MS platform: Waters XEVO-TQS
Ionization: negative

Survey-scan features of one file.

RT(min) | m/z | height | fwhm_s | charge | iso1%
9.18 | 211.137 | 2.1e6 | 11 | - | -
9.18 | 286.615 | 1.9e6 | 29 | - | -
9.22 | 95.000 | 6.6e6 | 126 | - | -
9.27 | 95.192 | 6.9e6 | 45 | - | -
9.27 | 173.044 | 5.1e6 | 84 | - | -
9.27 | 209.024 | 3.6e6 | 21 | - | -
9.27 | 117.025 | 3.1e6 | 21 | - | -
9.27 | 118.881 | 2.9e6 | 55 | - | -
9.27 | 77.137 | 2.8e6 | 24 | - | -
9.27 | 118.753 | 2.7e6 | 79 | - | -
9.27 | 209.088 | 2.0e6 | 40 | - | -
9.27 | 233.160 | 1.9e6 | 53 | - | -
9.31 | 95.064 | 6.1e6 | 126 | - | -
9.31 | 94.680 | 5.5e6 | 126 | - | -
9.31 | 95.384 | 2.2e6 | 21 | - | -
9.31 | 286.359 | 1.7e6 | 16 | - | -
9.35 | 265.105 | 2.5e6 | 71 | - | -
9.35 | 197.308 | 1.9e6 | 16 | - | -
9.35 | 286.743 | 1.9e6 | 92 | - | -
9.40 | 119.073 | 3.1e6 | 74 | - | -
9.40 | 118.817 | 3.0e6 | 40 | - | -
9.44 | 117.153 | 1.7e6 | 50 | - | -
9.49 | 95.256 | 5.4e6 | 119 | - | -
9.49 | 118.625 | 1.8e6 | 95 | - | -
9.49 | 77.201 | 1.7e6 | 169 | - | -
9.53 | 119.009 | 2.5e6 | 34 | - | -
9.53 | 76.881 | 2.3e6 | 21 | - | -
9.62 | 76.689 | 2.2e6 | 69 | - | -
9.62 | 292.633 | 1.9e6 | 97 | - | -
9.66 | 286.999 | 2.6e6 | 47 | - | -
9.75 | 114.592 | 2.3e6 | 55 | - | -
9.75 | 498.503 | 1.7e6 | 29 | - | -
9.79 | 115.168 | 2.8e6 | 26 | - | -
9.79 | 119.329 | 2.5e6 | 24 | - | -
9.79 | 119.137 | 2.5e6 | 42 | - | -
9.79 | 76.817 | 2.1e6 | 90 | - | -
9.84 | 92.952 | 1.8e6 | 40 | - | -
9.84 | 197.180 | 1.8e6 | 18 | - | -
9.88 | 265.233 | 3.1e6 | 29 | - | -
9.88 | 292.825 | 1.8e6 | 92 | - | -
9.93 | 95.320 | 3.3e6 | 58 | - | -
9.97 | 266.833 | 1.8e6 | 74 | - | -
10.01 | 292.761 | 2.1e6 | 26 | - | -
10.01 | 227.270 | 2.0e6 | 16 | - | -
10.01 | 77.009 | 1.9e6 | 171 | - | -
10.01 | 115.040 | 1.8e6 | 134 | - | -
10.01 | 498.311 | 1.7e6 | 42 | - | -
10.06 | 118.945 | 2.9e6 | 53 | - | -
10.10 | 265.041 | 2.6e6 | 55 | - | -
10.10 | 264.657 | 2.0e6 | 63 | - | -
10.10 | 293.145 | 1.9e6 | 37 | - | -
10.14 | 265.169 | 3.7e6 | 61 | - | -
10.14 | 59.402 | 2.7e6 | 26 | - | -
10.14 | 293.081 | 2.1e6 | 13 | - | -
10.14 | 256.462 | 2.0e6 | 34 | - | -
10.14 | 292.697 | 1.8e6 | 124 | - | -
10.19 | 255.950 | 3.1e6 | 32 | - | -
10.19 | 265.425 | 2.1e6 | 92 | - | -
10.19 | 325.025 | 2.1e6 | 34 | - | -
10.23 | 264.977 | 3.0e6 | 53 | - | -
10.23 | 284.118 | 2.8e6 | 26 | - | -
10.23 | 264.849 | 2.6e6 | 55 | - | -
10.23 | 264.913 | 2.2e6 | 82 | - | -
10.23 | 339.109 | 1.7e6 | 34 | - | -
10.23 | 137.256 | 1.7e6 | 32 | - | -
10.28 | 256.526 | 2.1e6 | 129 | - | -
10.28 | 76.561 | 1.8e6 | 69 | - | -
10.28 | 226.886 | 1.8e6 | 45 | - | -
10.28 | 452.030 | 1.7e6 | 40 | - | -
10.32 | 264.593 | 2.6e6 | 55 | - | -
10.32 | 478.915 | 2.4e6 | 13 | - | -
10.32 | 265.361 | 2.3e6 | 34 | - | -
10.32 | 451.902 | 2.3e6 | 32 | - | -
10.32 | 154.862 | 1.9e6 | 40 | - | -
10.36 | 264.785 | 2.4e6 | 90 | - | -
10.36 | 292.953 | 2.3e6 | 34 | - | -
10.36 | 283.926 | 2.0e6 | 82 | - | -
10.36 | 576.276 | 1.9e6 | 24 | - | -
10.36 | 253.197 | 1.7e6 | 29 | - | -
10.41 | 479.491 | 2.0e6 | 119 | - | -
10.41 | 135.783 | 1.9e6 | 47 | - | -
10.45 | 77.073 | 2.5e6 | 55 | - | -
10.45 | 76.625 | 2.2e6 | 21 | - | -
10.45 | 284.310 | 2.1e6 | 100 | - | -
10.45 | 325.345 | 2.1e6 | 16 | - | -
10.45 | 114.912 | 2.0e6 | 158 | - | -
10.45 | 227.206 | 1.9e6 | 40 | - | -
10.45 | 282.582 | 1.9e6 | 45 | - | -
10.45 | 76.753 | 1.9e6 | 34 | - | -
10.50 | 498.631 | 2.4e6 | 55 | - | -
10.50 | 168.883 | 1.9e6 | 13 | - | -
10.50 | 268.690 | 1.7e6 | 61 | - | -
10.54 | 451.390 | 4.4e6 | 24 | - | -
10.54 | 76.945 | 3.1e6 | 21 | - | -
10.54 | 266.641 | 2.0e6 | 24 | - | -
10.54 | 152.173 | 1.9e6 | 21 | - | -
10.54 | 180.407 | 1.9e6 | 55 | - | -
10.58 | 151.725 | 2.3e6 | 71 | - | -
10.58 | 265.297 | 2.1e6 | 40 | - | -
10.58 | 479.619 | 1.8e6 | 90 | - | -
10.58 | 152.301 | 1.8e6 | 71 | - | -
10.58 | 422.136 | 1.7e6 | 40 | - | -
10.63 | 256.590 | 2.3e6 | 34 | - | -
10.67 | 267.089 | 2.2e6 | 55 | - | -
10.67 | 267.218 | 1.9e6 | 32 | - | -
10.67 | 117.089 | 1.9e6 | 42 | - | -
10.72 | 255.694 | 3.4e6 | 32 | - | -
10.72 | 292.761 | 1.7e6 | 24 | - | -
10.76 | 478.787 | 2.2e6 | 124 | - | -
10.76 | 284.374 | 2.1e6 | 82 | - | -
10.76 | 227.270 | 2.0e6 | 13 | - | -
10.76 | 498.695 | 1.9e6 | 55 | - | -
10.80 | 478.531 | 4.9e6 | 47 | - | -
10.80 | 256.270 | 3.4e6 | 18 | - | -
10.85 | 114.784 | 1.7e6 | 32 | - | -
10.94 | 256.078 | 3.9e6 | 50 | - | -
10.94 | 115.104 | 1.9e6 | 79 | - | -
10.94 | 146.795 | 1.7e6 | 42 | - | -
10.94 | 136.040 | 1.7e6 | 97 | - | -
10.98 | 137.128 | 2.1e6 | 50 | - | -
11.02 | 478.147 | 5.1e6 | 40 | - | -
11.02 | 141.289 | 2.7e6 | 16 | - | -
11.02 | 267.025 | 2.7e6 | 76 | - | -
11.02 | 196.860 | 2.2e6 | 21 | - | -
11.02 | 266.833 | 2.0e6 | 29 | - | -
11.02 | 156.911 | 1.9e6 | 13 | - | -
11.07 | 266.641 | 2.3e6 | 32 | - | -
11.07 | 241.034 | 1.8e6 | 92 | - | -
11.11 | 283.670 | 3.3e6 | 58 | - | -
11.11 | 135.847 | 2.1e6 | 34 | - | -
11.11 | 136.936 | 1.9e6 | 26 | - | -
11.11 | 93.208 | 1.9e6 | 97 | - | -
11.15 | 254.606 | 5.0e6 | 18 | - | -
11.15 | 449.597 | 3.5e6 | 47 | - | -
11.15 | 114.848 | 1.7e6 | 116 | - | -
11.20 | 479.171 | 2.5e6 | 34 | - | -
11.20 | 478.851 | 2.5e6 | 108 | - | -
11.20 | 264.721 | 2.0e6 | 21 | - | -
11.20 | 92.952 | 1.8e6 | 11 | - | -
11.20 | 135.975 | 1.7e6 | 126 | - | -
11.20 | 136.808 | 1.7e6 | 45 | - | -
11.24 | 180.407 | 3.1e6 | 24 | - | -
11.24 | 498.951 | 2.5e6 | 103 | - | -
11.24 | 311.326 | 2.0e6 | 29 | - | -
11.24 | 118.881 | 1.9e6 | 79 | - | -
11.24 | 632.412 | 1.8e6 | 34 | - | -
11.29 | 498.311 | 2.9e6 | 24 | - | -
11.29 | 284.246 | 2.6e6 | 53 | - | -
11.29 | 267.154 | 1.8e6 | 24 | - | -
11.29 | 240.970 | 1.7e6 | 40 | - | -
11.33 | 269.202 | 2.5e6 | 16 | - | -
11.37 | 283.798 | 2.3e6 | 45 | - | -
11.46 | 59.402 | 2.2e6 | 24 | - | -
11.46 | 114.976 | 1.8e6 | 79 | - | -
11.51 | 266.961 | 2.2e6 | 87 | - | -
11.51 | 499.143 | 1.8e6 | 47 | - | -
11.55 | 477.891 | 4.3e6 | 45 | - | -
11.55 | 498.439 | 2.5e6 | 63 | - | -
11.55 | 252.877 | 1.7e6 | 29 | - | -
11.68 | 451.326 | 4.0e6 | 103 | - | -
11.68 | 256.142 | 2.9e6 | 26 | - | -
11.68 | 146.731 | 2.5e6 | 18 | - | -
11.68 | 268.754 | 2.3e6 | 18 | - | -
11.68 | 146.603 | 1.8e6 | 26 | - | -
11.77 | 119.137 | 2.0e6 | 63 | - | -
11.77 | 499.207 | 1.8e6 | 26 | - | -
11.77 | 118.945 | 1.7e6 | 82 | - | -
11.86 | 92.952 | 2.1e6 | 32 | - | -
11.86 | 147.115 | 1.8e6 | 47 | - | -
11.95 | 283.862 | 2.9e6 | 18 | - | -
11.95 | 62.347 | 2.4e6 | 29 | - | -
11.95 | 284.310 | 2.0e6 | 34 | - | -
11.99 | 477.635 | 2.6e6 | 47 | - | -
11.99 | 632.604 | 2.1e6 | 26 | - | -
12.03 | 498.951 | 3.1e6 | 32 | - | -
12.03 | 255.886 | 2.9e6 | 24 | - | -
12.03 | 94.936 | 1.8e6 | 21 | - | -
12.08 | 283.542 | 4.8e6 | 153 | - | -
12.08 | 284.438 | 1.9e6 | 84 | - | -
12.08 | 174.709 | 1.8e6 | 24 | - | -
12.12 | 227.014 | 2.6e6 | 26 | - | -
12.12 | 115.104 | 2.0e6 | 58 | - | -
12.12 | 217.987 | 1.8e6 | 29 | - | -
12.16 | 293.337 | 2.5e6 | 8 | - | -
12.16 | 136.744 | 2.2e6 | 63 | - | -
12.21 | 216.899 | 1.3e7 | 92 | - | -
12.21 | 217.283 | 9.0e6 | 116 | - | -
12.21 | 200.765 | 1.8e6 | 90 | - | -
12.25 | 217.219 | 1.2e7 | 84 | - | -
12.25 | 216.771 | 1.2e7 | 119 | - | -
12.25 | 216.707 | 1.1e7 | 87 | - | -
12.25 | 216.578 | 9.0e6 | 84 | - | -
12.25 | 216.642 | 8.8e6 | 97 | - | -
12.25 | 256.334 | 3.3e6 | 18 | - | -
12.25 | 216.386 | 2.2e6 | 71 | - | -
12.25 | 92.823 | 2.0e6 | 187 | - | -
12.25 | 201.086 | 2.0e6 | 45 | - | -
12.25 | 217.475 | 1.8e6 | 74 | - | -
12.30 | 217.091 | 1.2e7 | 124 | - | -
12.30 | 226.950 | 1.8e6 | 92 | - | -
12.34 | 266.769 | 3.0e6 | 13 | - | -
12.34 | 268.946 | 2.2e6 | 126 | - | -
12.34 | 93.336 | 1.8e6 | 47 | - | -
12.34 | 116.769 | 1.7e6 | 34 | - | -
12.43 | 479.107 | 2.0e6 | 166 | - | -
12.43 | 174.965 | 1.9e6 | 45 | - | -
12.43 | 169.203 | 1.7e6 | 37 | - | -
12.43 | 136.104 | 1.7e6 | 148 | - | -
12.47 | 477.827 | 4.1e6 | 18 | - | -
12.47 | 498.311 | 2.3e6 | 26 | - | -
12.52 | 477.763 | 3.9e6 | 53 | - | -
12.56 | 217.027 | 1.3e7 | 121 | - | -
12.56 | 216.450 | 5.3e6 | 58 | - | -
12.56 | 136.168 | 3.1e6 | 16 | - | -
12.56 | 201.022 | 2.7e6 | 16 | - | -
12.56 | 227.078 | 2.5e6 | 24 | - | -
12.60 | 217.155 | 1.2e7 | 121 | - | -
12.60 | 217.347 | 6.0e6 | 61 | - | -
12.60 | 137.064 | 2.6e6 | 45 | - | -
12.60 | 136.744 | 1.8e6 | 29 | - | -
12.65 | 478.723 | 2.8e6 | 21 | - | -
12.65 | 284.502 | 2.5e6 | 37 | - | -
12.65 | 264.913 | 2.5e6 | 37 | - | -
12.65 | 269.138 | 1.9e6 | 32 | - | -
12.65 | 227.206 | 1.8e6 | 47 | - | -
12.69 | 216.835 | 1.2e7 | 116 | - | -
12.74 | 255.758 | 3.8e6 | 34 | - | -
12.74 | 174.901 | 2.1e6 | 32 | - | -
12.74 | 146.987 | 2.0e6 | 79 | - | -
12.74 | 217.859 | 2.0e6 | 21 | - | -
12.74 | 156.911 | 1.7e6 | 45 | - | -
12.74 | 93.016 | 1.7e6 | 208 | - | -
12.74 | 174.773 | 1.7e6 | 18 | - | -
12.78 | 137.000 | 2.0e6 | 63 | - | -
12.78 | 93.272 | 1.7e6 | 29 | - | -
12.82 | 216.514 | 8.3e6 | 79 | - | -
12.82 | 58.506 | 4.3e6 | 37 | - | -
12.82 | 479.235 | 2.4e6 | 61 | - | -
12.87 | 266.705 | 2.1e6 | 26 | - | -
12.91 | 218.051 | 2.5e6 | 18 | - | -
12.91 | 137.192 | 2.0e6 | 34 | - | -
12.91 | 174.645 | 1.9e6 | 87 | - | -
12.96 | 170.932 | 2.7e6 | 47 | - | -
13.00 | 478.851 | 2.0e6 | 126 | - | -
13.00 | 59.402 | 2.0e6 | 42 | - | -
13.00 | 92.759 | 1.8e6 | 129 | - | -
13.04 | 479.491 | 2.5e6 | 29 | - | -
13.04 | 136.808 | 2.1e6 | 21 | - | -
13.04 | 171.892 | 2.0e6 | 79 | - | -
13.09 | 116.640 | 2.1e6 | 18 | - | -
13.09 | 293.017 | 2.0e6 | 21 | - | -
13.13 | 284.374 | 2.0e6 | 100 | - | -
13.13 | 265.105 | 1.9e6 | 47 | - | -
13.22 | 498.951 | 2.6e6 | 92 | - | -
13.22 | 264.977 | 2.2e6 | 24 | - | -
13.26 | 151.725 | 2.5e6 | 66 | - | -
13.26 | 170.996 | 1.9e6 | 95 | - | -
13.26 | 201.278 | 1.8e6 | 29 | - | -
13.31 | 256.014 | 2.7e6 | 55 | - | -
13.31 | 141.353 | 2.3e6 | 34 | - | -
13.31 | 168.947 | 2.3e6 | 71 | - | -
13.35 | 284.182 | 2.2e6 | 82 | - | -
13.35 | 171.764 | 1.8e6 | 16 | - | -
13.39 | 283.862 | 2.6e6 | 26 | - | -
13.39 | 146.603 | 2.4e6 | 18 | - | -
13.39 | 264.785 | 1.8e6 | 66 | - | -
13.39 | 114.912 | 1.8e6 | 74 | - | -
13.39 | 266.641 | 1.8e6 | 34 | - | -
13.39 | 165.170 | 1.7e6 | 32 | - | -
13.48 | 151.661 | 2.0e6 | 34 | - | -
13.53 | 152.237 | 2.2e6 | 29 | - | -
13.53 | 152.173 | 2.1e6 | 58 | - | -
13.53 | 147.115 | 1.8e6 | 69 | - | -
13.53 | 135.847 | 1.7e6 | 103 | - | -
13.61 | 478.915 | 1.8e6 | 53 | - | -
13.70 | 479.491 | 1.8e6 | 37 | - | -
13.75 | 114.848 | 2.2e6 | 37 | - | -
13.79 | 123.939 | 1.8e6 | 21 | - | -
13.79 | 277.140 | 1.8e6 | 16 | - | -
13.79 | 451.710 | 1.7e6 | 61 | - | -
13.83 | 266.577 | 2.0e6 | 29 | - | -
13.83 | 264.721 | 2.0e6 | 21 | - | -
13.92 | 298.842 | 1.7e6 | 24 | - | -
13.97 | 293.209 | 1.9e6 | 42 | - | -
13.97 | 268.754 | 1.9e6 | 21 | - | -
13.97 | 180.471 | 1.8e6 | 26 | - | -
13.97 | 117.089 | 1.7e6 | 61 | - | -
14.01 | 253.005 | 1.7e6 | 26 | - | -
14.10 | 217.987 | 1.7e6 | 47 | - | -
14.10 | 201.086 | 1.7e6 | 29 | - | -
14.14 | 136.680 | 2.4e6 | 26 | - | -
14.18 | 421.944 | 1.8e6 | 21 | - | -
14.23 | 265.041 | 1.8e6 | 53 | - | -
14.32 | 266.641 | 1.9e6 | 24 | - | -
14.36 | 264.721 | 1.7e6 | 29 | - | -
14.40 | 136.808 | 2.0e6 | 32 | - | -
14.54 | 227.206 | 1.8e6 | 34 | - | -
14.62 | 256.526 | 2.0e6 | 34 | - | -
14.62 | 265.105 | 1.7e6 | 61 | - | -
14.71 | 325.217 | 2.0e6 | 26 | - | -
